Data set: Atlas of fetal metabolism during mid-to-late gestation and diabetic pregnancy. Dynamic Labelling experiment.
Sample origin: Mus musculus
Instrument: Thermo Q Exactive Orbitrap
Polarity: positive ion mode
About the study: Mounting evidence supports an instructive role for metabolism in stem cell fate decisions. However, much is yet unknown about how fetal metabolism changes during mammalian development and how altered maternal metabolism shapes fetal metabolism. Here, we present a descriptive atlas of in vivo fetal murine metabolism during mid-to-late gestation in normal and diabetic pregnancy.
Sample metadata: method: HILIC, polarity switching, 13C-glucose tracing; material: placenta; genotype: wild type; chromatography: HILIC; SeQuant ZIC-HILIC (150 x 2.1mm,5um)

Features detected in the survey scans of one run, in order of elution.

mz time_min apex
327.079 10.06 8.9e4
263.087 10.06 6.2e4
142.948 10.06 6.1e4
86.060 10.06 5.4e4
305.097 10.06 4.5e4
128.953 10.06 4.3e4
230.964 10.06 4.0e4
404.024 10.06 3.1e4
538.166 10.06 1.9e4
343.053 10.06 1.8e4
810.869 10.06 1.7e4
733.513 10.06 1.5e4
103.087 10.06 1.5e4
641.699 10.06 1.4e4
286.959 10.06 1.4e4
855.095 10.06 1.4e4
810.958 10.06 1.4e4
190.010 10.06 1.3e4
264.977 10.06 1.3e4
641.575 10.06 1.2e4
252.945 10.06 1.1e4
211.992 10.06 1.0e4
161.055 10.06 9.1e3
157.080 10.06 6.2e3
136.087 10.06 6.0e3
124.112 10.06 5.5e3
95.061 10.11 9.1e4
205.154 10.11 4.1e4
290.097 10.11 3.9e4
164.930 10.11 3.8e4
733.082 10.11 2.9e4
174.040 10.11 2.8e4
732.938 10.11 2.1e4
84.045 10.11 1.8e4
116.034 10.11 1.4e4
854.929 10.11 1.3e4
426.007 10.11 1.3e4
405.198 10.11 1.2e4
144.927 10.11 1.1e4
291.154 10.11 1.0e4
133.097 10.11 8.6e3
300.891 10.11 8.3e3
158.045 10.11 8.2e3
273.144 10.11 7.2e3
354.035 10.11 7.1e3
331.147 10.11 6.4e3
225.123 10.11 5.4e3
313.063 10.17 5.4e4
621.819 10.17 5.4e4
220.925 10.17 2.7e4
193.094 10.17 2.0e4
291.081 10.17 1.2e4
655.168 10.17 1.1e4
280.935 10.17 1.0e4
831.919 10.17 1.0e4
831.751 10.17 1.0e4
302.916 10.17 9.2e3
246.921 10.17 8.7e3
318.938 10.17 6.9e3
710.506 10.22 9.6e4
993.504 10.22 9.3e4
827.753 10.22 6.1e4
993.905 10.22 6.0e4
993.304 10.22 5.5e4
134.045 10.22 4.4e4
994.106 10.22 3.9e4
340.080 10.22 3.6e4
621.943 10.22 2.8e4
993.104 10.22 2.7e4
164.128 10.22 1.9e4
78.881 10.22 1.8e4
78.897 10.22 1.6e4
622.068 10.22 1.3e4
78.913 10.22 1.2e4
198.001 10.22 5.4e3
993.705 10.28 8.8e4
164.920 10.28 7.3e4
238.037 10.28 6.4e4
667.081 10.28 1.8e4
198.943 10.28 1.5e4
703.499 10.28 8.5e3
293.097 10.34 4.1e4
262.887 10.34 3.8e4
137.983 10.34 2.2e4
612.069 10.34 1.4e4
877.071 10.34 1.3e4
226.107 10.34 9.3e3
192.032 10.34 8.1e3
212.086 10.39 1.0e5
621.067 10.39 5.9e4
590.088 10.39 4.8e4
355.018 10.39 3.0e4
860.744 10.39 2.8e4
723.785 10.39 2.6e4
333.085 10.39 2.5e4
184.090 10.39 2.3e4
168.989 10.39 2.2e4
712.218 10.39 2.1e4
853.056 10.39 1.9e4
724.358 10.39 1.8e4
126.091 10.39 1.6e4
235.165 10.39 1.1e4
131.162 10.39 1.1e4
228.123 10.39 1.0e4
190.050 10.39 9.7e3
169.086 10.39 9.4e3
218.110 10.39 9.3e3
290.072 10.39 8.3e3
173.092 10.39 8.1e3
136.076 10.39 7.0e3
375.223 10.45 7.9e4
298.569 10.45 6.9e4
383.217 10.45 6.0e4
144.982 10.45 5.6e4
365.206 10.45 5.6e4
277.102 10.45 5.6e4
724.072 10.45 4.5e4
860.911 10.45 4.2e4
259.092 10.45 4.1e4
723.929 10.45 3.9e4
724.215 10.45 3.8e4
400.243 10.45 3.0e4
70.570 10.45 2.9e4
228.195 10.45 2.9e4
824.244 10.45 2.8e4
669.077 10.45 2.3e4
154.086 10.45 2.2e4
844.248 10.45 2.2e4
212.112 10.45 2.0e4
257.149 10.45 1.8e4
711.931 10.45 1.7e4
844.081 10.45 1.5e4
548.089 10.45 1.4e4
712.361 10.45 1.3e4
192.123 10.45 1.2e4
637.114 10.45 1.1e4
153.102 10.45 9.6e3
198.123 10.45 9.2e3
211.169 10.45 8.6e3
212.164 10.45 8.4e3
618.322 10.45 8.2e3
108.081 10.45 7.6e3
127.087 10.45 7.5e3
163.075 10.45 6.8e3
217.081 10.45 6.2e3
275.567 10.50 8.9e4
213.094 10.50 7.0e4
136.021 10.50 5.7e4
755.088 10.50 4.8e4
651.114 10.50 4.6e4
242.562 10.50 3.9e4
355.074 10.50 3.9e4
313.175 10.50 3.5e4
269.567 10.50 3.1e4
193.133 10.50 3.1e4
487.213 10.50 2.9e4
338.341 10.50 2.8e4
831.076 10.50 2.5e4
538.125 10.50 2.4e4
153.288 10.50 2.1e4
234.185 10.50 2.0e4
220.132 10.50 1.8e4
188.175 10.50 1.6e4
369.022 10.50 1.6e4
612.126 10.50 1.5e4
691.134 10.50 1.4e4
237.195 10.50 1.0e4
294.206 10.50 8.7e3
433.331 10.50 8.6e3
282.278 10.50 8.6e3
97.027 10.50 8.5e3
187.107 10.50 8.4e3
271.143 10.50 8.4e3
310.086 10.50 7.1e3
245.076 10.56 9.8e4
278.572 10.56 9.4e4
502.001 10.56 8.0e4
249.071 10.56 5.9e4
177.102 10.56 5.3e4
157.170 10.56 4.5e4
205.130 10.56 4.0e4
218.150 10.56 3.9e4
371.023 10.56 1.0e4
705.793 10.56 8.3e3
329.004 10.56 6.2e3
506.957 10.61 8.8e4
657.121 10.61 6.0e4
175.144 10.61 5.3e4
194.117 10.61 3.6e4
528.939 10.61 2.9e4
190.157 10.61 2.8e4
112.116 10.61 2.1e4
122.081 10.61 1.4e4
388.189 10.61 1.1e4
147.080 10.61 1.1e4
226.180 10.61 1.0e4
338.030 10.67 4.0e4
466.012 10.67 3.9e4
388.109 10.67 3.1e4
775.211 10.67 2.5e4
315.079 10.67 2.5e4
379.103 10.67 1.6e4
144.138 10.67 1.4e4
88.040 10.67 6.0e3
642.153 10.72 8.7e3
529.983 10.72 7.0e3
140.070 10.72 5.9e3
230.990 10.78 6.2e4
214.647 10.78 4.6e4
258.979 10.78 2.8e4
151.625 10.78 2.7e4
400.144 10.78 2.6e4
210.061 10.78 2.1e4
252.971 10.78 1.8e4
147.029 10.78 1.7e4
664.135 10.78 1.7e4
112.108 10.78 1.6e4
261.121 10.78 1.4e4
193.034 10.78 1.4e4
164.008 10.78 1.2e4
295.059 10.78 1.1e4
175.024 10.78 1.0e4
105.074 10.78 9.6e3
154.969 10.78 7.7e3
124.076 10.78 5.1e3
212.105 10.83 4.8e4
369.249 10.83 3.6e4
185.128 10.83 3.1e4
562.197 10.83 1.4e4
402.226 10.83 1.3e4
221.149 10.83 1.1e4
207.134 10.83 1.0e4
144.993 10.83 7.9e3
173.128 10.83 7.4e3
156.102 10.83 6.8e3
117.070 10.83 6.5e3
262.143 10.83 5.3e3
483.990 10.88 9.7e4
505.973 10.88 3.5e4
70.066 10.88 2.5e4
404.174 10.88 2.5e4
344.184 10.88 1.9e4
612.103 10.88 1.9e4
152.056 10.88 1.8e4
527.954 10.88 1.4e4
609.092 10.88 1.3e4
920.534 10.88 1.1e4
177.061 10.88 1.1e4
134.094 10.88 7.9e3
194.078 10.88 7.4e3
97.076 10.88 6.8e3
266.159 10.88 6.3e3
536.163 10.88 4.8e3
357.249 10.93 8.7e4
179.128 10.93 7.3e4
650.047 10.93 4.2e4
155.079 10.93 1.3e4
920.390 10.93 8.8e3
243.026 10.93 8.4e3
672.028 10.93 7.9e3
116.066 10.93 5.9e3
120.081 10.93 5.1e3
93.070 10.93 3.9e3
163.107 10.99 2.1e4
266.966 10.99 2.0e4
329.012 10.99 1.2e4
127.039 10.99 6.5e3
246.180 10.99 6.4e3
445.163 10.99 6.2e3
310.929 10.99 5.3e3
168.989 10.99 4.2e3
362.984 11.05 5.8e4
341.002 11.05 3.5e4
384.966 11.05 2.3e4
287.037 11.05 1.4e4
326.002 11.05 1.2e4
440.961 11.05 8.5e3
406.948 11.05 8.1e3
247.164 11.05 6.7e3
400.969 11.05 6.2e3
150.112 11.05 4.4e3
142.948 11.10 4.7e4
288.948 11.10 8.8e3
164.920 11.10 4.9e3
988.467 11.16 1.0e4
539.161 11.16 1.0e4
372.215 11.21 1.0e5
183.110 11.21 6.2e4
84.081 11.21 5.4e4
306.092 11.21 4.7e4
98.097 11.21 4.2e4
116.107 11.21 3.5e4
205.092 11.21 3.1e4
263.087 11.21 2.8e4
143.118 11.21 2.5e4
988.527 11.21 1.6e4
344.048 11.21 1.6e4
124.937 11.21 7.6e3
988.822 11.21 5.6e3
227.102 11.21 4.9e3
215.164 11.21 4.1e3
371.603 11.27 8.9e4
88.076 11.27 8.8e4
742.200 11.27 8.3e4
306.075 11.27 4.5e4
764.181 11.27 3.1e4
162.125 11.27 2.7e4
328.057 11.27 2.0e4
161.134 11.27 2.0e4
72.081 11.27 1.8e4
988.643 11.27 1.0e4
988.583 11.27 1.0e4
100.112 11.27 9.8e3
185.990 11.27 8.8e3
177.033 11.27 8.1e3
243.157 11.27 7.8e3
198.943 11.27 6.3e3
80.021 11.27 4.0e3
229.199 11.27 3.5e3
556.100 11.32 1.4e4
186.912 11.32 1.1e4
218.149 11.32 1.1e4
137.075 11.32 7.0e3
246.921 11.32 6.3e3
120.966 11.32 5.7e3
110.105 11.32 4.9e3
266.914 11.32 4.4e3
317.942 11.32 4.3e3
164.930 11.38 3.6e4
617.105 11.38 9.0e3
138.068 11.38 8.8e3
209.068 11.38 8.4e3
278.902 11.38 7.4e3
124.059 11.38 7.3e3
466.111 11.43 6.6e4
255.097 11.43 3.6e4
488.093 11.43 1.8e4
244.932 11.43 1.1e4
251.171 11.43 1.0e4
469.122 11.43 1.0e4
242.907 11.43 9.4e3
180.904 11.43 6.3e3
302.916 11.43 6.2e3
236.159 11.43 6.1e3
452.879 11.43 5.1e3
330.072 11.43 4.8e3
89.071 11.43 4.4e3
180.086 11.43 4.3e3
198.112 11.49 8.3e4
239.169 11.49 6.7e4
131.118 11.49 6.6e4
254.170 11.49 6.2e4
256.176 11.49 4.8e4
355.133 11.49 3.6e4
462.247 11.49 3.4e4
273.141 11.49 2.9e4
252.157 11.49 2.6e4
216.122 11.49 2.2e4
240.153 11.49 2.0e4
329.136 11.49 1.5e4
319.161 11.49 1.5e4
221.158 11.49 1.5e4
304.899 11.49 1.4e4
133.125 11.49 1.3e4
116.098 11.49 1.0e4
277.156 11.49 9.4e3
391.960 11.49 9.1e3
354.136 11.49 8.9e3
583.963 11.49 8.2e3
297.960 11.49 5.9e3
180.102 11.49 5.7e3
135.080 11.49 5.5e3
468.267 11.49 5.4e3
140.959 11.49 5.2e3
197.128 11.49 4.7e3
186.076 11.49 4.5e3
303.903 11.49 3.9e3
545.978 11.55 7.8e4
250.038 11.55 4.8e4
567.960 11.55 3.1e4
220.925 11.55 2.4e4
396.915 11.55 1.5e4
433.110 11.55 1.4e4
272.019 11.55 1.4e4
605.945 11.55 1.0e4
589.943 11.55 9.1e3
152.056 11.55 7.1e3
234.917 11.55 7.0e3
324.898 11.55 5.9e3
402.875 11.55 5.7e3
140.107 11.55 5.7e3
256.983 11.55 5.3e3
154.122 11.55 5.2e3
344.891 11.55 4.6e3
88.076 11.60 9.2e4
144.927 11.60 3.2e4
112.116 11.60 1.4e4
274.944 11.60 9.6e3
313.982 11.60 9.4e3
352.920 11.60 9.0e3
